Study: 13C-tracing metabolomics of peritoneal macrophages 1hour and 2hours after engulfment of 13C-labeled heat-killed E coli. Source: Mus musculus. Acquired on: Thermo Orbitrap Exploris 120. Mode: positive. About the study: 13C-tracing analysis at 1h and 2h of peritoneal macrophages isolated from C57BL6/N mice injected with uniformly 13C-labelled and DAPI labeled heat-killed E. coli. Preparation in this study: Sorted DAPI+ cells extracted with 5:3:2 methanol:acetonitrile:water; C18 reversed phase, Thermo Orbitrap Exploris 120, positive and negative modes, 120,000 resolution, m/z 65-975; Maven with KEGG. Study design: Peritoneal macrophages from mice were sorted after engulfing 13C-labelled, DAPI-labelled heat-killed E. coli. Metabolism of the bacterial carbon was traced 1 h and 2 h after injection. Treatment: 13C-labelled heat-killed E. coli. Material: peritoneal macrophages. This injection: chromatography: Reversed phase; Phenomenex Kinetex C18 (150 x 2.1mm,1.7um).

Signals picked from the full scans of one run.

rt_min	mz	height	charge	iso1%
1.94	369.352	5.0e4	-	-
1.94	385.183	4.9e4	-	-
1.94	144.138	4.2e4	-	-
1.94	351.178	3.8e4	-	-
1.94	369.264	2.0e5	1	20
1.94	290.269	1.1e5	-	-
1.94	367.173	9.6e4	-	-
1.94	90.008	8.4e4	-	-
1.94	165.991	7.8e4	-	-
1.94	301.285	6.1e4	-	-
1.94	250.619	5.2e4	-	-
1.94	133.033	5.1e4	-	-
1.94	181.988	5.0e4	-	-
1.94	249.221	4.8e4	-	-
1.94	323.147	3.8e4	-	-
1.95	223.988	5.3e5	-	-
1.95	450.343	3.4e5	1	32
1.95	443.241	2.0e5	1	26
1.95	840.575	1.3e5	1	60
1.95	508.376	1.3e5	-	-
1.95	175.169	1.2e5	-	-
1.95	354.932	7.7e4	-	-
1.95	157.159	5.6e4	-	-
1.95	365.193	5.4e4	-	-
1.95	311.221	4.4e4	-	-
1.95	422.311	4.5e5	1	25
1.95	141.983	1.7e5	-	-
1.95	120.026	8.5e4	-	-
1.95	251.619	6.1e4	-	-
1.95	272.258	5.6e4	-	-
1.95	285.290	4.4e4	-	-
1.96	132.531	3.7e5	-	-
1.96	186.131	1.7e5	-	-
1.96	399.764	1.7e5	-	-
1.96	388.306	1.3e5	-	-
1.96	89.008	9.4e4	-	-
1.96	511.303	7.9e4	-	-
1.96	186.222	7.6e4	-	-
1.96	230.106	6.9e4	-	-
1.96	544.346	5.8e4	-	-
1.96	384.289	5.1e4	-	-
1.96	371.316	5.0e4	-	-
1.96	288.253	4.6e4	-	-
1.96	153.127	4.3e4	-	-
1.96	245.211	2.0e5	-	-
1.96	627.535	1.1e5	-	-
1.96	112.020	4.7e4	-	-
1.96	239.164	3.9e4	-	-
1.96	224.992	3.7e4	-	-
1.97	227.201	3.0e5	1	17
1.97	344.280	1.6e5	1	23
1.97	288.290	1.6e5	-	-
1.97	267.193	1.1e5	-	-
1.97	99.014	9.2e4	-	-
1.97	211.169	7.0e4	-	-
1.97	181.122	4.8e4	-	-
1.97	407.756	4.3e4	-	-
1.97	362.217	4.3e4	-	-
1.97	402.263	4.0e4	-	-
1.97	85.076	4.5e5	-	-
1.97	110.072	1.3e5	-	-
1.97	158.964	1.1e5	-	-
1.97	429.217	9.5e4	-	-
1.97	400.265	8.1e4	-	-
1.97	179.143	5.0e4	-	-
1.97	244.264	4.7e4	-	-
1.97	121.023	4.1e4	-	-
1.98	343.295	5.6e5	1	19
1.98	400.764	2.4e5	-	-
1.98	215.164	9.4e4	-	-
1.98	99.081	7.5e4	-	-
1.98	115.076	6.5e4	-	-
1.98	403.743	5.7e4	-	-
1.98	509.380	4.7e4	-	-
1.98	404.743	4.3e4	-	-
1.98	258.279	4.3e4	-	-
1.98	413.178	4.1e4	-	-
1.98	213.110	3.7e4	-	-
1.98	365.278	2.8e5	1	18
1.98	214.180	1.2e5	-	-
1.98	197.154	1.2e5	-	-
1.98	414.322	7.3e4	-	-
1.98	760.513	5.3e4	-	-
1.98	298.274	4.9e4	-	-
1.98	381.189	4.9e4	-	-
1.98	240.232	4.8e4	-	-
1.98	256.263	4.1e4	-	-
1.98	360.238	3.7e4	-	-
1.98	230.248	4.0e5	1	14
1.98	503.296	1.1e5	-	-
1.98	236.162	6.9e4	-	-
1.98	383.259	5.3e4	-	-
1.98	527.318	4.8e4	-	-
1.98	316.285	4.6e4	-	-
1.98	628.539	4.4e4	-	-
1.98	334.186	4.1e4	-	-
1.98	187.126	3.7e4	-	-
1.98	524.275	3.6e4	-	-
1.99	216.141	2.1e5	-	-
1.99	546.353	1.9e5	1	31
1.99	339.289	9.8e4	-	-
1.99	227.164	8.5e4	-	-
1.99	351.214	8.0e4	-	-
1.99	887.565	7.6e4	-	-
1.99	401.761	6.3e4	-	-
1.99	393.298	6.2e4	-	-
1.99	415.194	5.4e4	-	-
1.99	370.295	5.1e4	-	-
1.99	397.238	5.0e4	-	-
1.99	425.251	4.5e4	-	-
1.99	163.112	4.1e5	1	13
1.99	369.225	7.2e4	-	-
1.99	311.147	4.9e4	-	-
1.99	271.227	4.8e4	-	-
1.99	493.293	4.2e4	-	-
2.00	340.231	2.3e5	-	-
2.00	213.600	1.4e5	-	-
2.00	401.266	1.1e5	-	-
2.00	195.138	7.4e4	-	-
2.00	215.598	5.6e4	-	-
2.00	904.591	5.0e4	-	-
2.00	426.218	4.8e4	-	-
2.00	270.279	4.4e4	-	-
2.00	533.285	4.3e4	-	-
2.00	349.199	4.2e4	-	-
2.00	364.269	4.1e4	-	-
2.00	394.242	4.0e4	-	-
2.00	299.110	4.4e5	1	15
2.00	326.215	2.1e5	-	-
2.00	322.186	1.7e5	-	-
2.00	277.128	1.6e5	-	-
2.00	277.216	1.6e5	-	-
2.00	375.212	1.4e5	-	-
2.00	235.114	9.6e4	-	-
2.00	214.601	8.6e4	-	-
2.00	428.194	7.6e4	-	-
2.00	683.471	7.3e4	-	-
2.00	426.171	6.2e4	-	-
2.00	387.168	5.5e4	-	-
2.00	318.300	5.5e4	-	-
2.00	235.131	4.9e4	-	-
2.00	402.264	4.4e4	-	-
2.00	888.569	4.3e4	-	-
2.00	357.239	4.2e4	-	-
2.00	494.361	4.0e4	-	-
2.01	302.305	3.3e5	1	23
2.01	369.263	1.7e5	-	-
2.01	376.306	1.5e5	-	-
2.01	348.274	1.1e5	-	-
2.01	185.117	1.0e5	-	-
2.01	327.142	1.0e5	-	-
2.01	369.204	8.4e4	-	-
2.01	350.217	7.4e4	-	-
2.01	577.519	4.2e4	-	-
2.01	143.107	3.9e4	-	-
2.01	450.343	3.1e5	1	28
2.01	526.314	1.5e5	-	-
2.01	99.014	7.1e4	-	-
2.01	837.548	5.5e4	-	-
2.02	812.544	3.0e5	1	47
2.02	784.513	6.6e4	-	-
2.02	839.563	5.0e4	-	-
2.02	763.532	4.5e4	-	-
2.02	226.012	4.5e4	-	-
2.02	480.308	4.2e4	-	-
2.02	231.106	4.2e4	-	-
2.02	272.258	4.0e5	-	-
2.02	340.357	2.0e5	1	23
2.02	155.143	1.3e5	-	-
2.02	136.022	7.3e4	-	-
2.02	297.242	7.2e4	-	-
2.02	113.519	4.2e4	-	-
2.02	416.337	4.0e5	1	22
2.02	397.325	1.7e5	-	-
2.02	789.547	1.4e5	-	-
2.02	270.316	9.7e4	-	-
2.02	385.183	7.5e4	-	-
2.02	241.216	7.0e4	-	-
2.02	294.240	6.1e4	-	-
2.02	337.235	6.0e4	-	-
2.02	143.143	5.9e4	-	-
2.02	247.227	5.3e4	-	-
2.02	193.159	4.4e4	-	-
2.02	294.939	4.1e4	-	-
2.03	282.279	3.2e5	1	18
2.03	836.544	1.2e5	-	-
2.03	261.110	1.1e5	-	-
2.03	69.070	9.4e4	-	-
2.03	335.220	4.8e4	-	-
2.03	205.017	4.3e4	-	-
2.03	860.616	4.2e4	-	-
2.03	372.311	8.4e5	1	24
2.03	228.196	7.6e5	1	13
2.03	250.178	4.1e5	1	12
2.03	762.529	1.1e5	-	-
2.03	295.191	6.4e4	-	-
2.03	374.326	6.2e4	-	-
2.03	273.254	3.7e4	-	-
2.04	546.488	1.8e5	1	41
2.04	481.310	8.5e4	-	-
